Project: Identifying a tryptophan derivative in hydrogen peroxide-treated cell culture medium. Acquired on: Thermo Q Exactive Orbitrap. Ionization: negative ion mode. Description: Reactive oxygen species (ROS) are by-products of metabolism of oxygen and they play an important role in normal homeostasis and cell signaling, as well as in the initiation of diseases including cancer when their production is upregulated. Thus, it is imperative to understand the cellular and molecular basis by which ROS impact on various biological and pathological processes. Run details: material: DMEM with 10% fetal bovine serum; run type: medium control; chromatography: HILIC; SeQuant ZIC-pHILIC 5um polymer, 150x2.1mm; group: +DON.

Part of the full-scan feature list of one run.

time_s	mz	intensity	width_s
1140	251.0623	2.0e4	18
1140	327.0778	1.9e4	19
1140	211.1024	1.7e4	21
1140	118.9326	1.7e4	210
1140	193.1043	1.7e4	21
1140	291.0551	1.7e4	20
1146	93.0178	5.7e4	12
1150	96.9764	1.4e5	8
1150	237.9502	2.1e4	286
1150	91.0055	1.9e4	23
1150	216.9090	1.7e4	70
1157	313.9311	1.2e5	371
1161	94.9964	5.5e4	37
1161	91.0367	2.4e4	23
1162	93.0178	5.8e4	26
1165	94.9625	5.0e4	15
1165	172.9161	2.3e4	11
1165	91.0050	2.3e4	21
1168	194.9392	4.3e4	29
1170	94.9961	5.3e4	14
1173	194.9392	4.2e4	15
1175	156.9541	1.7e4	49
1176	150.9372	2.8e4	510
1179	106.0400	1.3e5	8
1179	92.0243	3.9e4	83
1179	107.0352	3.0e4	7
1180	116.9387	1.7e4	368
1183	168.9479	3.0e4	486
1186	91.0050	2.3e4	8
1187	172.9159	2.2e4	6
1187	196.8662	2.2e4	290
1187	205.8321	1.9e4	348
1190	93.0178	5.9e4	10
1190	194.9391	3.7e4	5
1194	194.9391	3.1e4	7
1196	178.0591	2.2e4	24
1196	203.8339	2.1e4	293
1196	172.9162	2.1e4	40
1198	174.1006	1.9e4	12
1199	131.0815	1.8e5	27
1199	195.0857	1.1e5	27
1199	93.0178	6.1e4	9
1199	235.0786	4.1e4	22
1200	91.0389	9.8e4	32
1200	182.1086	3.7e4	28
1200	213.0839	2.4e4	27
1200	156.0769	1.7e4	26
1202	138.0924	9.0e4	26
1202	229.0616	2.9e4	31
1203	205.0941	6.9e4	28
1203	245.0869	2.0e4	28
1204	91.0054	2.4e4	13
1206	94.9625	4.8e4	8
1207	239.0699	2.0e4	28
1208	146.9650	4.9e4	37
1210	91.0389	9.9e4	9
1214	118.9172	1.8e4	34
1217	194.9392	3.3e4	23
1217	314.9307	1.9e4	277
1223	94.9631	4.5e4	13
1224	94.9967	4.7e4	11
1226	93.0178	5.5e4	8
1230	91.0389	1.0e5	24
1235	92.0243	3.5e4	8
1235	91.0055	2.1e4	11
1242	194.9392	3.8e4	51
1250	93.0178	5.6e4	22
1250	94.9625	4.7e4	30
1250	94.9968	3.5e4	11
1250	91.0050	2.2e4	30
1250	172.9162	2.1e4	11
1264	93.0179	5.7e4	17
1267	214.9332	1.7e4	260
1268	190.9181	1.7e4	253
1270	94.9632	4.2e4	33
1274	106.0400	1.8e5	46
1274	94.9625	4.7e4	40
1282	194.9392	3.4e4	15
1284	91.0290	1.8e4	87
1288	256.8904	2.2e4	259
1289	93.0178	5.8e4	18
1289	107.0352	4.5e4	15
1291	194.9392	3.5e4	18
1295	92.0243	4.1e4	68
1297	80.9641	6.7e4	78
1302	98.9657	5.4e4	115
1302	172.9162	2.0e4	35
1303	83.0240	6.9e4	84
1309	91.0389	1.1e5	91
1310	94.9965	4.9e4	22
1311	93.0178	5.6e4	14
1311	94.9631	4.4e4	19
1318	407.9022	2.6e4	184
1320	132.8668	3.3e4	363
1321	94.9625	4.6e4	15
1321	91.0050	2.4e4	47
1329	174.9541	5.4e4	46
1331	406.9027	1.3e5	201
1332	328.9252	8.5e4	214
1335	91.0389	1.1e5	12
1335	250.9476	9.0e4	247
1335	408.8996	1.7e4	129
1336	94.9966	4.3e4	21
1336	172.9162	2.1e4	80
1342	94.9631	4.5e4	43
1343	91.0389	1.1e5	11
1343	164.9386	2.0e4	201
1345	188.9537	3.1e4	252
1347	134.9600	4.2e4	560
1349	194.9392	3.0e4	15
1350	148.9609	5.6e4	477
1352	94.9625	4.2e4	14
1353	91.0389	1.1e5	8
1361	152.9827	1.7e4	161
1365	286.0471	4.6e4	325
1372	332.8967	1.7e4	155
1378	392.8638	2.1e4	155
1379	94.9962	4.8e4	68
1379	280.9056	2.1e4	211
1381	92.0243	3.7e4	18
1381	314.8859	3.6e4	212
1386	174.9541	5.0e4	76
1386	92.0243	4.1e4	14
1386	194.9393	3.2e4	86
1387	93.0179	6.7e4	32
1387	98.9657	5.9e4	50
1399	154.9589	5.8e4	218
1399	254.9191	4.5e4	239
1399	94.9968	4.0e4	22
1399	91.0051	2.5e4	54
1400	354.8789	1.8e4	141
1401	110.0349	2.9e4	25
1401	123.0553	2.0e4	53
1403	83.0240	1.1e5	25
1403	109.0397	9.9e4	29
1403	91.0290	3.9e4	39
1403	149.0460	1.9e4	25
1404	172.9695	1.7e5	242
1404	107.0352	1.4e5	24
1404	122.0349	4.5e4	25
1404	132.0557	4.5e4	24
1404	145.0511	4.2e4	7
1404	163.0617	4.1e4	25
1404	136.0507	3.8e4	24
1404	148.0507	3.6e4	15
1404	131.0353	2.9e4	11
1404	124.0506	2.5e4	61
1404	133.0510	2.4e4	29
1404	121.0509	2.4e4	17
1404	120.0557	2.4e4	39
1404	134.0350	2.2e4	8
1404	150.0663	2.1e4	8
1404	68.0130	2.1e4	25
1404	137.0347	2.1e4	575
1404	108.0192	2.1e4	24
1404	121.0397	2.0e4	31
1404	105.0447	1.9e4	24
1404	95.0239	1.8e4	39
1404	130.0400	1.8e4	24
1406	91.0371	1.9e4	22
1406	189.0776	1.7e4	8
1414	91.0366	2.5e4	31
1415	91.0389	1.1e5	61
1419	200.8976	2.4e4	26
1421	121.9393	2.3e4	32
1422	234.8855	1.9e4	26
1424	160.9091	7.3e4	26
1425	91.0389	1.2e5	13
1425	94.9625	4.5e4	25
1431	118.0080	6.0e4	254
1431	94.9966	4.3e4	19
1432	83.0240	8.9e4	14
1435	114.9353	8.9e4	11
1435	134.8638	2.0e4	359
1437	91.0389	1.2e5	19
1437	93.0178	5.8e4	7
1442	83.0240	8.5e4	38
1442	116.9275	7.4e4	10
1442	93.0178	5.8e4	8
1444	98.9657	4.7e4	14
1450	114.9367	3.2e4	21
1450	160.9485	2.4e4	581
1451	116.9585	6.1e4	553
1451	235.9043	1.8e4	44
1457	389.8708	2.7e4	9
1458	178.9746	5.5e4	13
1458	91.0055	2.3e4	13
1458	182.9306	2.1e4	15
1458	556.8066	2.0e4	8
1458	365.8695	1.9e4	7
1460	125.8992	9.4e4	85
1460	134.9845	8.7e4	18
1460	101.9797	6.0e4	15
1460	194.9517	5.1e4	88
1460	196.9349	4.8e4	13
1460	155.0705	2.3e4	776
1460	306.8973	1.8e4	6
1462	140.9646	1.5e5	22
1462	204.9127	7.2e4	13
1462	160.9639	6.3e4	11
